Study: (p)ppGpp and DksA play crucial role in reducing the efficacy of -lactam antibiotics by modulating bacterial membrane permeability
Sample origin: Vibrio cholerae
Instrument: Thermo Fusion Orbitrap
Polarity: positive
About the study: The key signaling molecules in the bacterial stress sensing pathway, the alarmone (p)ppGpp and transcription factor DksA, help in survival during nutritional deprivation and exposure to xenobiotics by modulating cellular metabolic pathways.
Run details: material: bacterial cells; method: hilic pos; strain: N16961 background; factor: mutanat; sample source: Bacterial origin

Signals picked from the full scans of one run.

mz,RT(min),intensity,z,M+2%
927.077,2.20,7.9e3,1,-
870.579,2.20,7.7e3,-,-
606.370,2.20,7.2e3,-,-
976.086,2.20,6.7e3,-,-
717.560,2.20,6.3e3,-,-
507.046,2.20,6.2e3,-,-
369.545,2.20,6.2e3,-,-
979.581,2.20,5.9e3,-,-
827.061,2.20,5.9e3,-,-
603.067,2.23,6.1e4,-,-
656.070,2.23,5.7e4,-,-
230.047,2.23,5.2e4,-,-
472.556,2.23,5.2e4,-,-
450.048,2.23,5.2e4,-,-
364.552,2.23,5.0e4,-,-
88.064,2.23,4.8e4,-,-
557.053,2.23,4.1e4,-,-
234.041,2.23,3.5e4,-,-
980.080,2.23,2.7e4,-,-
552.559,2.23,2.6e4,-,-
979.081,2.23,2.5e4,-,-
817.077,2.23,2.4e4,-,-
312.547,2.23,2.4e4,-,-
886.536,2.23,2.1e4,-,-
554.556,2.23,2.0e4,-,-
416.557,2.23,1.9e4,-,-
654.073,2.23,1.6e4,-,-
249.070,2.23,1.3e4,-,-
286.044,2.23,1.2e4,-,-
368.546,2.23,1.2e4,-,-
426.262,2.23,1.1e4,-,-
617.525,2.23,1.0e4,-,-
550.562,2.23,1.0e4,-,-
710.571,2.23,9.6e3,-,-
795.568,2.23,8.2e3,-,-
878.567,2.23,8.0e3,-,-
925.081,2.23,7.7e3,-,-
793.569,2.23,7.7e3,-,-
606.561,2.23,6.9e3,-,-
688.563,2.23,5.5e3,-,-
345.003,2.23,4.6e3,-,-
389.057,2.26,7.1e4,-,-
609.058,2.26,6.8e4,1,37
232.044,2.26,6.6e4,-,-
339.049,2.26,5.1e4,-,-
471.557,2.26,4.2e4,-,-
821.070,2.26,3.6e4,-,-
71.037,2.26,3.2e4,-,-
397.045,2.26,2.6e4,-,-
394.049,2.26,2.4e4,-,-
505.048,2.26,2.1e4,-,-
196.067,2.26,2.1e4,-,-
194.070,2.26,2.1e4,-,-
291.038,2.26,1.8e4,-,-
90.061,2.26,1.8e4,-,-
130.086,2.26,1.5e4,-,-
711.568,2.26,1.5e4,-,-
526.557,2.26,1.3e4,-,-
73.034,2.26,1.3e4,-,-
524.560,2.26,1.2e4,-,-
469.560,2.26,1.2e4,-,-
288.041,2.26,1.1e4,-,-
578.562,2.26,1.0e4,-,-
815.079,2.26,9.4e3,-,-
579.561,2.26,8.7e3,-,-
284.047,2.26,8.0e3,-,-
570.993,2.26,7.6e3,-,-
618.524,2.26,7.1e3,1,-
605.562,2.26,6.8e3,-,-
346.039,2.26,6.7e3,-,-
687.565,2.26,6.7e3,-,-
343.042,2.26,6.5e3,-,-
791.573,2.26,6.0e3,-,-
377.014,2.26,5.7e3,-,-
712.833,2.26,5.4e3,-,-
107.070,2.26,4.6e3,-,-
870.080,2.29,5.5e4,-,-
418.554,2.29,5.2e4,-,-
419.552,2.29,5.0e4,-,-
495.063,2.29,4.9e4,-,-
420.551,2.29,3.9e4,-,-
470.559,2.29,3.2e4,-,-
553.557,2.29,2.8e4,-,-
341.045,2.29,2.6e4,-,-
714.564,2.29,2.3e4,1,48
823.067,2.29,2.3e4,-,-
548.066,2.29,2.2e4,-,-
874.573,2.29,2.1e4,-,-
421.549,2.29,2.1e4,1,-
721.534,2.29,2.0e4,-,-
872.576,2.29,1.8e4,-,-
310.550,2.29,1.7e4,-,-
601.069,2.29,1.6e4,-,-
452.045,2.29,1.3e4,-,-
876.570,2.29,1.3e4,-,-
977.085,2.29,1.1e4,-,-
527.556,2.29,1.1e4,-,-
929.074,2.29,1.1e4,-,-
708.034,2.29,9.2e3,-,-
615.528,2.29,8.9e3,-,-
718.155,2.29,8.8e3,-,-
820.072,2.29,8.8e3,-,-
706.059,2.29,7.6e3,-,-
720.173,2.29,7.3e3,-,-
719.539,2.29,6.8e3,-,-
710.010,2.29,6.6e3,-,-
738.570,2.29,6.1e3,-,-
250.976,2.29,4.9e3,-,-
363.553,2.32,3.1e4,-,-
337.052,2.32,3.1e4,-,-
884.538,2.32,2.6e4,-,-
885.537,2.32,2.4e4,-,-
882.542,2.32,2.2e4,-,-
869.081,2.32,2.0e4,-,-
726.528,2.32,1.7e4,1,-
984.075,2.32,1.6e4,-,-
725.050,2.32,1.3e4,-,-
877.569,2.32,1.2e4,-,-
887.534,2.32,1.1e4,-,-
443.058,2.32,1.0e4,-,-
483.020,2.32,1.0e4,-,-
926.078,2.32,8.3e3,-,-
613.052,2.32,8.1e3,-,-
517.990,2.32,6.0e3,-,-
72.081,2.32,5.2e3,-,-
563.524,2.35,5.0e4,-,-
734.993,2.35,2.8e4,-,-
716.026,2.35,2.1e4,-,-
881.543,2.35,1.6e4,-,-
722.016,2.35,1.3e4,-,-
376.015,2.35,1.1e4,-,-
627.990,2.35,8.7e3,-,-
156.984,2.38,1.5e4,-,-
212.078,2.38,1.4e4,-,-
173.092,2.38,1.1e4,-,-
143.082,2.38,1.0e4,-,-
694.422,2.38,1.0e4,2,-
672.409,2.38,8.0e3,2,-
170.096,2.38,6.5e3,-,-
777.852,2.41,5.9e4,-,-
758.920,2.41,5.5e4,-,-
750.932,2.41,4.9e4,-,-
773.858,2.41,4.5e4,-,-
193.108,2.41,3.2e4,-,-
760.917,2.41,3.2e4,-,-
258.108,2.41,2.5e4,-,-
327.107,2.41,2.4e4,-,-
738.952,2.41,2.1e4,-,-
740.950,2.41,1.8e4,-,-
736.955,2.41,1.7e4,-,-
757.884,2.41,1.5e4,-,-
781.846,2.41,1.5e4,-,-
252.109,2.41,1.3e4,-,-
742.946,2.41,1.2e4,-,-
342.105,2.41,9.3e3,-,-
716.435,2.41,7.7e3,-,-
650.396,2.41,7.4e3,-,-
276.254,2.41,6.3e3,-,-
100.076,2.41,5.8e3,-,-
138.043,2.44,7.0e4,-,-
775.855,2.44,5.8e4,-,-
290.269,2.44,5.4e4,1,-
218.175,2.44,3.8e4,-,-
798.782,2.44,3.8e4,-,-
796.784,2.44,3.6e4,-,-
779.849,2.44,3.3e4,-,-
794.787,2.44,2.9e4,-,-
819.711,2.44,2.5e4,-,-
817.714,2.44,2.3e4,-,-
815.717,2.44,2.2e4,-,-
800.779,2.44,2.1e4,-,-
771.861,2.44,1.9e4,-,-
801.740,2.44,1.7e4,-,-
490.265,2.44,1.6e4,-,-
780.811,2.44,1.6e4,-,-
761.878,2.44,1.5e4,-,-
821.708,2.44,1.4e4,-,-
759.881,2.44,1.3e4,-,-
384.163,2.44,1.3e4,-,-
119.035,2.44,1.2e4,-,-
805.734,2.44,1.0e4,-,-
137.473,2.44,9.8e3,-,-
215.125,2.44,9.7e3,-,-
823.705,2.44,9.5e3,-,-
150.077,2.44,9.1e3,-,-
136.621,2.44,8.7e3,-,-
325.102,2.44,7.4e3,-,-
452.322,2.44,6.8e3,-,-
199.169,2.44,5.9e3,-,-
628.885,2.44,5.8e3,-,-
195.099,2.47,6.6e4,1,-
181.028,2.47,5.2e4,-,-
360.202,2.47,4.6e4,-,-
679.512,2.47,1.7e4,-,-
248.222,2.47,1.4e4,-,-
259.129,2.47,1.2e4,-,-
216.159,2.47,1.1e4,-,-
261.037,2.47,1.1e4,-,-
137.027,2.47,1.0e4,-,-
119.060,2.47,1.0e4,-,-
